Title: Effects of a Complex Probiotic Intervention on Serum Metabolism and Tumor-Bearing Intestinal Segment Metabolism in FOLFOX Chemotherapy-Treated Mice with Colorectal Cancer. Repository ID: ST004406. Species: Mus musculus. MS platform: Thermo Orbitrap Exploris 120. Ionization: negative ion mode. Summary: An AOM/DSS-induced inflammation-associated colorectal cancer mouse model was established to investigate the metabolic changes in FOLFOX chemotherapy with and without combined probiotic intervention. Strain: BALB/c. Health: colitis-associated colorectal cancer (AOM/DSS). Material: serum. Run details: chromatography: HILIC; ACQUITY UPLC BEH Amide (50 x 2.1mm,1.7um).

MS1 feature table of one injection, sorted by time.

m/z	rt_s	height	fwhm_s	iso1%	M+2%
958.634	36	7.2e5	5	56	-
86.396	36	6.0e5	3	-	-
579.496	36	5.9e5	5	-	-
83.281	36	5.0e5	4	-	-
86.620	36	3.7e5	3	-	-
589.445	36	3.0e5	4	-	-
301.103	36	1.5e6	3	-	-
93.621	36	1.5e6	3	-	-
786.504	36	1.5e6	7	57	-
708.494	36	1.4e6	5	-	-
720.494	36	1.1e6	5	42	-
575.466	36	1.1e6	9	55	-
80.391	36	8.9e5	3	-	-
93.733	36	7.5e5	3	-	-
718.479	36	7.3e5	4	-	-
145.086	36	6.0e5	6	-	-
265.107	36	5.3e5	3	-	-
86.732	36	5.3e5	5	-	-
267.071	36	5.2e5	5	-	-
250.144	36	3.5e5	5	-	-
262.144	36	3.4e5	5	-	-
421.330	36	3.4e5	7	-	-
239.058	36	2.5e5	5	-	-
547.434	37	4.0e5	9	-	-
146.045	37	3.6e5	5	-	-
91.066	38	9.0e5	5	-	-
204.145	38	4.1e5	3	-	-
151.039	38	1.4e6	6	-	-
799.557	38	1.3e6	4	-	-
793.535	38	8.7e5	9	-	-
902.569	38	7.9e5	5	68	-
166.050	38	6.8e5	5	-	-
240.159	38	6.4e5	7	-	-
710.508	38	5.5e5	3	-	-
397.330	38	5.0e5	3	-	-
343.102	38	4.7e5	6	-	-
327.231	39	1.7e6	5	-	-
85.171	39	1.4e6	5	-	-
784.618	39	1.4e6	3	44	-
142.060	39	1.4e6	4	-	-
944.582	39	1.3e6	3	29	-
696.493	39	1.3e6	3	-	-
82.616	39	1.3e6	3	-	-
80.951	39	1.2e6	3	-	-
519.404	39	1.1e6	9	41	-
904.588	39	1.1e6	5	85	-
876.554	39	1.1e6	4	64	-
266.138	39	1.1e6	5	-	-
228.159	39	1.0e6	8	-	-
672.495	39	1.0e6	3	-	-
82.056	39	1.0e6	3	-	-
810.630	39	9.6e5	5	-	-
359.185	39	9.0e5	4	-	-
772.579	39	8.6e5	3	-	-
501.299	39	8.3e5	5	-	-
80.727	39	8.3e5	4	-	-
77.612	39	7.9e5	3	-	-
82.280	39	7.7e5	3	-	-
686.509	39	7.7e5	3	-	-
77.836	39	7.6e5	3	-	-
916.558	39	7.4e5	7	-	-
83.618	39	7.3e5	5	-	-
84.723	39	7.2e5	3	-	-
736.488	39	6.7e5	4	-	-
239.128	39	6.6e5	5	-	-
879.579	39	6.5e5	3	-	-
85.282	39	6.5e5	3	-	-
80.503	39	6.3e5	3	-	-
753.524	39	6.2e5	2	-	-
674.510	39	5.9e5	3	-	-
199.133	39	5.0e5	4	-	-
760.486	39	4.8e5	5	-	-
960.597	39	4.7e5	4	-	-
150.063	39	4.7e5	7	-	-
591.460	39	4.6e5	11	-	-
537.413	39	4.6e5	7	-	-
287.006	39	4.4e5	4	-	-
551.466	39	4.3e5	8	-	-
932.617	39	4.1e5	4	-	-
549.450	39	4.0e5	7	-	-
449.237	39	3.8e5	4	-	-
213.112	39	3.7e5	7	-	-
329.232	40	1.7e6	5	-	-
860.563	40	1.7e6	5	73	-
331.190	40	1.7e6	5	23	-
335.221	40	1.6e6	4	-	-
157.086	40	1.5e6	5	-	-
253.216	40	1.4e6	5	-	-
351.216	40	1.4e6	5	-	-
892.552	40	1.3e6	3	60	-
163.039	40	1.3e6	18	-	-
277.216	40	1.3e6	5	-	-
79.390	40	1.2e6	3	-	-
945.633	40	1.2e6	3	78	-
894.565	40	1.1e6	3	-	-
147.011	40	1.0e6	13	-	-
507.222	40	1.0e6	5	29	-
252.159	40	1.0e6	4	-	-
729.523	40	9.7e5	3	53	-
521.419	40	9.4e5	8	-	-
